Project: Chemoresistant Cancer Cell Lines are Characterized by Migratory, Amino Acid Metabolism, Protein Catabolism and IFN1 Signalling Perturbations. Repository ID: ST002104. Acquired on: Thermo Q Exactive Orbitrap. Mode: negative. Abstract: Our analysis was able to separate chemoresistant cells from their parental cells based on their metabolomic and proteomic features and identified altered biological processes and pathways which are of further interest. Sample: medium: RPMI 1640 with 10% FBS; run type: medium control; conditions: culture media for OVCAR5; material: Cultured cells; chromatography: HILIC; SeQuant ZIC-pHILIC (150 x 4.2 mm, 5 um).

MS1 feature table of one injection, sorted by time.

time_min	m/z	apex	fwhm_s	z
5.33	285.846	8.4e5	50	-
5.33	461.713	7.0e5	54	-
5.33	335.087	3.7e5	30	-
5.34	334.094	1.5e6	48	-
5.34	114.989	2.2e5	48	-
5.34	457.966	2.1e5	27	-
5.34	112.978	2.0e5	7	-
5.36	630.860	2.5e5	6	-
5.36	96.938	2.0e5	4	-
5.37	289.101	6.4e5	33	-
5.37	205.795	3.9e5	13	-
5.37	112.999	2.6e5	25	-
5.40	292.733	2.8e5	17	-
5.40	376.777	2.6e5	30	-
5.42	120.905	1.9e5	12	-
5.43	160.897	2.7e5	38	-
5.43	301.732	2.5e5	41	-
5.45	292.848	2.0e5	35	-
5.46	432.987	4.0e5	36	-
5.46	201.918	3.6e5	42	-
5.46	222.897	1.9e5	19	-
5.48	297.864	1.2e6	44	-
5.48	205.800	3.8e5	20	-
5.49	519.922	2.2e5	8	-
5.52	386.797	7.1e5	46	-
5.54	203.860	2.3e5	7	-
5.54	176.021	2.1e5	36	-
5.54	821.572	2.1e5	12	-
5.54	171.066	2.0e5	7	-
5.54	552.644	1.9e5	16	-
5.55	294.730	3.3e5	9	-
5.55	388.748	2.1e5	25	-
5.57	295.866	1.3e6	47	-
5.57	203.814	3.7e5	12	-
5.57	388.795	3.5e5	44	-
5.57	763.559	2.4e5	25	-
5.57	91.022	2.3e5	36	-
5.58	100.985	6.2e5	76	-
5.58	299.862	3.4e5	27	-
5.58	205.805	2.7e5	14	-
5.58	237.124	1.9e5	12	-
5.60	112.999	2.1e5	14	-
5.63	205.816	3.0e5	36	-
5.63	281.098	2.5e5	36	-
5.64	294.799	3.7e5	14	-
5.64	189.873	2.0e5	25	-
5.67	392.663	2.7e5	24	-
5.67	652.492	2.1e5	10	-
5.69	98.934	2.3e6	24	-
5.69	117.055	5.2e5	42	-
5.70	475.728	2.7e5	36	-
5.72	353.071	2.0e5	45	-
5.74	161.884	4.7e5	72	-
5.74	250.817	2.8e5	17	-
5.77	355.044	4.2e5	62	-
5.77	205.858	2.2e5	15	-
5.77	317.999	2.2e5	27	-
5.77	221.154	2.2e5	11	-
5.77	401.290	2.1e5	10	-
5.78	384.798	5.4e5	46	-
5.78	302.796	1.9e5	32	-
5.81	275.803	2.5e5	63	-
5.81	228.138	1.9e5	32	-
5.81	292.802	1.9e5	7	-
5.86	205.799	3.4e5	6	-
5.86	136.928	3.1e5	90	-
5.86	203.802	2.6e5	24	-
5.87	294.829	2.7e5	5	-
5.89	212.800	4.3e5	53	-
5.92	300.758	1.1e6	134	-
5.92	205.867	6.2e5	9	-
5.92	394.660	3.3e5	26	-
5.92	203.814	3.0e5	23	-
5.93	89.941	4.7e5	24	-
5.95	159.887	6.3e5	81	-
5.95	214.797	6.2e5	86	-
5.95	316.001	2.5e5	30	-
5.95	292.802	2.0e5	7	-
5.96	248.819	2.7e5	80	-
5.99	280.025	2.4e5	48	-
5.99	258.797	2.2e5	15	-
6.01	307.130	2.0e5	7	-
6.02	143.919	3.8e5	64	-
6.04	294.810	3.5e5	34	-
6.04	302.796	2.2e5	12	-
6.05	196.831	3.4e5	59	-
6.07	194.834	3.0e5	60	-
6.08	207.012	4.3e5	39	-
6.08	414.970	4.1e5	42	-
6.08	277.802	3.0e5	56	-
6.10	216.860	2.6e5	52	-
6.10	291.818	2.5e5	33	-
6.10	256.800	2.5e5	35	-
6.10	262.802	2.0e5	33	-
6.13	292.140	2.9e5	33	-
6.13	241.072	2.2e5	7	-
6.13	280.767	2.0e5	20	-
6.13	281.248	1.9e5	8	-
6.15	384.700	8.5e5	87	-
6.15	321.784	4.0e5	35	-
6.15	583.523	2.1e5	10	-
6.16	232.851	1.1e6	74	-
6.16	382.701	4.5e5	75	-
6.16	201.112	2.8e5	11	-
6.16	375.030	2.4e5	56	-
6.16	103.999	2.1e5	59	-
6.18	230.853	1.3e6	76	-
6.18	186.905	8.0e5	58	-
6.18	160.897	3.1e5	15	-
6.18	182.046	2.5e5	21	-
6.19	319.785	2.5e5	69	-
6.21	388.696	2.9e5	49	-
6.22	169.873	2.2e6	94	-
6.22	354.051	2.0e6	83	-
6.22	386.698	7.2e5	75	-
6.22	331.759	3.0e5	19	-
6.22	228.874	2.1e5	5	-
6.24	201.124	4.1e5	5	-
6.24	281.248	2.3e5	28	-
6.25	178.866	9.1e5	86	-
6.25	157.874	2.8e5	41	-
6.25	335.086	1.9e5	21	-
6.27	176.868	9.6e5	98	-
6.27	201.118	4.8e5	16	-
6.27	323.781	2.5e5	9	-
6.28	188.986	1.3e6	25	-
6.28	141.920	8.3e5	66	-
6.28	222.897	2.1e5	26	-
6.30	98.934	2.3e6	6	-
6.30	389.691	1.5e6	100	-
6.30	162.894	3.1e5	17	-
6.30	581.527	2.9e5	5	-
6.30	274.817	2.1e5	25	-
6.30	316.001	2.0e5	14	-
6.31	234.849	2.9e5	18	-
6.31	476.912	2.2e5	5	-
6.34	128.917	3.0e5	14	-
6.36	217.895	1.0e6	64	-
6.36	481.627	2.0e5	8	-
6.36	130.915	1.9e5	20	-
6.37	188.904	4.3e5	41	-
6.37	176.020	2.1e5	27	-
6.37	241.071	1.9e5	14	-
6.39	183.889	1.8e6	74	-
6.39	189.837	1.5e6	93	-
6.39	416.968	2.9e5	15	-
6.40	191.835	6.5e5	94	-
6.40	91.939	3.7e5	33	-
6.40	208.833	2.5e5	6	-
6.40	227.878	2.4e5	35	-
6.40	290.012	2.0e5	25	-
6.40	290.798	1.9e5	11	-
6.42	583.524	2.2e5	7	-
6.43	292.813	2.0e6	87	-
6.43	379.747	1.8e6	77	-
6.43	187.884	5.0e5	90	-
6.43	393.726	2.3e5	25	-
6.45	205.852	3.0e5	15	-
6.46	480.622	3.3e5	36	-
6.46	666.509	2.4e5	5	-
6.46	474.662	2.2e5	11	-
6.48	472.678	2.0e5	9	-
6.49	155.876	9.9e5	69	-
6.49	473.631	4.9e5	55	-
6.49	496.589	2.3e5	36	-
6.51	221.845	2.3e6	91	-
6.51	201.180	1.1e6	5	-
6.52	276.773	3.1e5	8	-
6.52	299.047	2.6e5	42	-
6.54	569.554	2.8e5	43	-
6.55	201.191	3.7e5	9	-
6.55	216.901	2.5e5	14	-
6.55	167.057	1.9e5	10	-
6.57	274.817	2.7e5	28	-
6.57	305.833	2.2e5	19	-
6.58	187.839	1.4e6	103	-
6.58	308.826	2.4e5	50	-
6.58	114.932	2.1e5	26	-
6.58	303.729	2.0e5	4	-
6.60	98.934	2.3e6	15	-
6.60	277.836	3.3e5	35	-
6.60	180.864	2.6e5	82	-
6.60	403.705	2.2e5	16	-
6.60	229.877	2.0e5	40	-
6.62	561.562	2.4e6	55	-
6.62	185.886	1.7e6	73	-
6.62	478.624	1.4e6	65	-
6.62	100.985	5.7e5	39	-
6.62	108.996	3.2e5	73	-
6.62	272.821	3.2e5	33	-
6.62	564.563	2.6e5	25	-
6.62	234.850	2.4e5	7	-
6.63	306.828	1.3e6	69	-
6.63	263.071	8.1e5	58	-
6.63	173.869	5.5e5	74	-
6.63	559.607	3.2e5	25	-
6.63	873.668	2.0e5	14	-
6.65	583.524	2.7e5	16	-
6.65	216.859	2.4e5	13	-
6.65	474.592	2.1e5	15	-
6.66	96.939	1.9e5	15	-
6.68	312.776	9.7e5	72	-
6.68	203.879	9.0e5	75	-
6.68	121.949	7.7e5	75	-
6.68	309.173	3.1e5	38	-
6.68	296.780	2.9e5	10	-
6.69	121.040	3.0e5	34	-
6.69	280.767	2.2e5	37	-
6.71	98.934	2.2e6	8	-
6.71	153.878	1.1e6	62	-
6.71	294.811	3.4e5	14	-
6.71	397.757	2.1e5	33	-
6.72	302.832	2.1e6	71	-
6.72	171.871	2.0e6	97	-
6.72	377.749	1.2e6	70	-
6.72	482.695	4.1e5	25	-
6.72	648.495	2.4e5	16	-
6.74	91.939	3.8e5	44	-
6.74	563.600	2.3e5	11	-
6.75	182.869	2.3e5	28	-
6.75	472.677	2.1e5	6	-
6.77	119.951	1.7e6	93	-
6.77	381.744	1.2e6	74	-
6.77	393.762	9.4e5	57	-
6.77	212.880	6.9e5	74	-
6.77	221.154	2.9e5	41	-
6.78	343.003	2.1e5	8	-
6.78	103.999	2.0e5	33	-
6.78	202.172	2.0e5	5	-
6.80	385.295	1.1e6	49	1
6.80	559.564	9.1e5	61	-
6.80	192.645	5.7e5	40	-
6.80	277.836	3.1e5	22	-
6.80	292.140	2.4e5	31	-
6.80	345.001	1.9e5	10	-
6.81	565.558	2.1e6	57	-
6.81	650.494	8.2e5	43	-
6.81	477.628	3.0e5	49	-
6.83	399.710	2.3e6	64	-
6.83	401.706	9.0e5	64	-
6.83	224.879	5.7e5	41	-
6.83	318.809	4.9e5	40	-
6.83	492.638	3.3e5	33	-
6.83	484.692	3.0e5	42	-
6.83	307.786	2.5e5	6	-
6.84	208.884	2.4e6	80	-
6.84	192.144	2.0e6	39	-
6.84	89.941	7.0e5	53	-
6.84	391.764	5.2e5	59	-
6.84	745.422	3.3e5	26	-
6.84	355.044	2.5e5	5	-
6.86	200.173	2.3e5	11	-
6.87	265.069	4.0e5	33	-
6.87	278.770	3.9e5	53	-
6.87	187.875	2.8e5	17	-
6.87	235.170	2.4e5	38	-
6.87	186.872	2.1e5	10	-
6.89	201.186	2.4e6	5	-
6.89	201.118	1.5e6	8	-
6.89	395.760	6.3e5	51	-
6.90	201.108	7.0e5	5	-
6.90	386.749	4.9e5	50	-
6.90	223.843	4.5e5	57	-
6.90	466.681	4.2e5	44	-
6.90	763.559	3.8e5	54	-
6.90	248.581	3.2e5	18	-
6.90	139.917	3.0e5	9	-
6.90	221.081	2.7e5	32	-
6.90	309.783	2.6e5	37	-
6.92	468.679	6.1e5	56	-
6.92	575.578	6.0e5	35	-
6.92	743.424	4.9e5	21	-
6.92	543.596	3.6e5	35	-
6.93	226.877	6.8e5	47	-
6.93	805.384	2.8e5	44	-
6.93	581.571	2.1e5	7	-
6.95	299.815	1.6e6	59	-
6.95	488.643	1.6e6	43	-
6.95	654.490	1.2e6	41	-
6.95	484.648	5.3e5	37	-
6.95	221.155	2.8e5	8	-
6.96	180.872	1.2e6	51	-
6.96	567.556	1.0e6	61	-
6.96	178.873	9.7e5	71	-
6.96	248.079	8.6e5	38	-
6.96	452.665	5.3e5	26	-
6.96	199.716	3.8e5	6	-
6.96	202.597	3.4e5	6	-
6.96	557.611	3.2e5	14	-
6.96	180.864	2.3e5	5	-
6.96	177.092	2.3e5	62	-
6.98	223.131	4.7e5	24	-
6.98	137.024	4.0e5	19	-
6.98	180.033	3.6e5	23	-
6.98	275.838	3.4e5	38	-
6.98	156.066	2.8e5	31	-
6.99	293.175	1.6e6	45	-
6.99	406.740	8.6e5	24	1
6.99	470.677	6.9e5	52	-
6.99	388.748	6.6e5	50	-
6.99	402.744	5.5e5	25	-
6.99	228.829	4.2e5	9	-
6.99	105.932	3.2e5	8	-
6.99	385.724	2.3e5	15	-
7.01	210.882	2.4e6	80	-
7.01	490.640	7.6e5	42	-
7.01	89.941	7.5e5	9	-
7.01	472.664	4.0e5	7	-
7.01	281.248	3.1e5	21	-
7.01	269.248	2.5e5	18	-
7.01	235.858	2.3e5	13	-
7.02	389.978	5.9e5	21	-
7.02	316.811	4.3e5	43	-
7.02	203.824	3.5e5	7	-
7.02	205.822	3.0e5	13	-
7.02	319.805	2.7e5	10	-
7.02	276.774	2.6e5	22	-
7.04	395.714	1.3e6	54	-
7.04	454.663	8.4e5	64	-
7.04	387.980	5.4e5	20	-
7.04	235.170	3.8e5	16	-
7.04	582.607	2.6e5	14	-
7.05	296.798	6.6e5	28	-
7.05	157.123	5.9e5	47	-
7.05	458.660	4.2e5	27	-
7.05	568.593	3.8e5	7	-
7.05	319.760	3.7e5	12	-
7.05	239.140	3.3e5	33	-
7.05	393.726	3.2e5	28	-
7.05	129.092	3.1e5	40	-
7.05	469.945	3.1e5	6	-
7.05	289.796	3.0e5	30	-
7.05	491.677	2.7e5	16	-
7.07	656.489	5.5e5	44	-
7.07	294.179	3.7e5	27	-
7.07	435.251	3.2e5	17	-
7.07	317.762	3.1e5	8	-
7.08	516.331	7.8e5	17	-
7.08	228.204	5.7e5	40	-
7.08	481.628	5.2e5	23	-
7.08	390.747	4.8e5	40	-
7.08	405.744	2.5e5	7	-
7.10	201.174	1.6e6	18	-
7.10	486.645	1.3e6	44	-
7.10	129.055	1.2e6	24	-
7.10	201.191	9.9e5	13	-
7.10	143.107	7.3e5	26	-
7.10	479.659	6.9e5	18	-
7.10	495.673	5.5e5	27	-
7.10	260.804	5.4e5	26	-
7.10	241.217	5.3e5	15	-
7.10	579.575	5.0e5	38	-
7.10	204.157	4.9e5	19	-
7.10	585.359	4.4e5	22	-
7.10	474.661	4.4e5	13	-
7.10	485.625	4.2e5	14	-
7.10	477.659	3.3e5	13	-
7.10	497.671	3.0e5	8	-
7.11	116.934	1.1e6	92	-
7.11	478.910	8.9e5	17	-
7.11	741.427	7.1e5	19	-
7.11	577.577	7.0e5	37	-
7.11	476.912	6.0e5	15	-
7.11	89.941	5.9e5	12	-
7.11	554.595	5.7e5	14	-
7.11	304.794	5.4e5	18	-
7.11	199.716	5.0e5	5	-
7.11	202.597	4.4e5	5	-
7.11	848.599	3.1e5	50	-
7.13	290.082	2.4e6	15	1
7.13	297.816	1.3e6	59	-
7.13	549.270	1.1e6	12	-
7.13	152.071	5.6e5	13	-
7.13	242.175	5.2e5	7	-
7.13	567.843	4.9e5	14	-
7.13	326.789	3.2e5	14	-
7.13	269.103	2.8e5	7	-
7.14	203.869	1.6e6	54	-
7.14	584.356	1.5e6	17	-
7.14	199.170	1.5e6	43	-
7.14	205.866	1.4e6	54	-
7.14	313.811	9.7e5	35	-
7.14	301.813	8.3e5	51	-
7.14	493.674	7.7e5	18	-
7.14	379.014	7.5e5	6	-
7.14	381.012	7.0e5	8	-
7.14	403.305	5.9e5	15	-
7.14	207.865	5.0e5	20	-
7.14	551.270	4.6e5	12	-
7.14	230.827	4.6e5	14	-
7.14	187.857	3.6e5	13	-
7.14	408.738	3.1e5	5	-
7.16	171.102	1.7e6	11	-
7.16	154.087	1.6e6	8	-
7.16	294.798	1.6e6	23	-
7.16	299.796	1.2e6	25	-
7.16	392.697	1.1e6	22	-
7.16	219.863	1.0e6	23	-
7.16	582.340	9.9e5	10	-
7.16	653.486	9.1e5	10	-
